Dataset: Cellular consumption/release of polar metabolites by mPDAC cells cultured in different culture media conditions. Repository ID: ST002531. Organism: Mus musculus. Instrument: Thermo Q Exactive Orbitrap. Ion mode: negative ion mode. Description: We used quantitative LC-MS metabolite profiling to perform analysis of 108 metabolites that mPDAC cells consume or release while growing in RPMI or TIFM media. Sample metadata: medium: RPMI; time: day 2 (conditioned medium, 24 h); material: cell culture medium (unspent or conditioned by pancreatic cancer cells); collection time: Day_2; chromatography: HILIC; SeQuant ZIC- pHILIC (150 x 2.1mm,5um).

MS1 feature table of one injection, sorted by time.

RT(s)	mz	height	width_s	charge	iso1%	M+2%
500	173.047	3.4e4	24	-	-	-
500	290.140	3.2e4	6	-	-	-
500	140.987	3.1e4	18	-	-	-
500	468.257	3.1e4	11	-	-	-
500	262.044	2.4e4	5	-	-	-
501	354.035	1.7e5	11	-	-	-
501	173.058	1.3e5	11	-	-	-
501	276.014	1.1e5	18	-	-	-
501	495.118	6.1e4	9	-	-	-
501	242.105	5.5e4	37	-	-	-
501	304.018	2.9e4	11	-	-	-
501	339.203	2.8e4	13	-	-	-
501	281.039	2.5e4	7	-	-	-
503	416.010	1.9e5	17	1	20	-
503	401.046	2.8e4	5	-	-	-
505	135.946	1.0e5	24	-	-	-
505	196.905	6.4e4	36	-	-	-
505	273.885	5.2e4	31	-	-	-
505	415.013	5.0e4	14	-	-	-
505	302.675	2.9e4	11	-	-	-
506	294.024	4.1e4	13	-	-	-
506	137.942	3.9e4	26	-	-	-
506	146.047	2.8e4	22	-	-	-
506	156.059	2.5e4	7	-	-	-
506	128.998	2.3e4	35	-	-	-
506	662.391	2.3e4	10	-	-	-
507	302.003	7.3e4	14	-	-	-
507	192.913	7.0e4	35	-	-	-
507	511.998	4.5e4	12	-	-	-
507	493.987	4.1e4	13	-	-	-
507	172.967	3.1e4	6	-	-	-
508	195.907	2.1e5	36	1	11	-
508	411.093	1.1e5	27	1	21	-
508	406.906	2.9e4	29	-	-	-
509	188.941	9.9e4	39	-	-	-
509	349.727	2.3e4	11	-	-	-
511	194.942	4.7e4	39	-	-	-
511	94.991	3.8e4	27	-	-	-
511	335.905	2.8e4	29	-	-	-
511	215.058	2.7e4	31	-	-	-
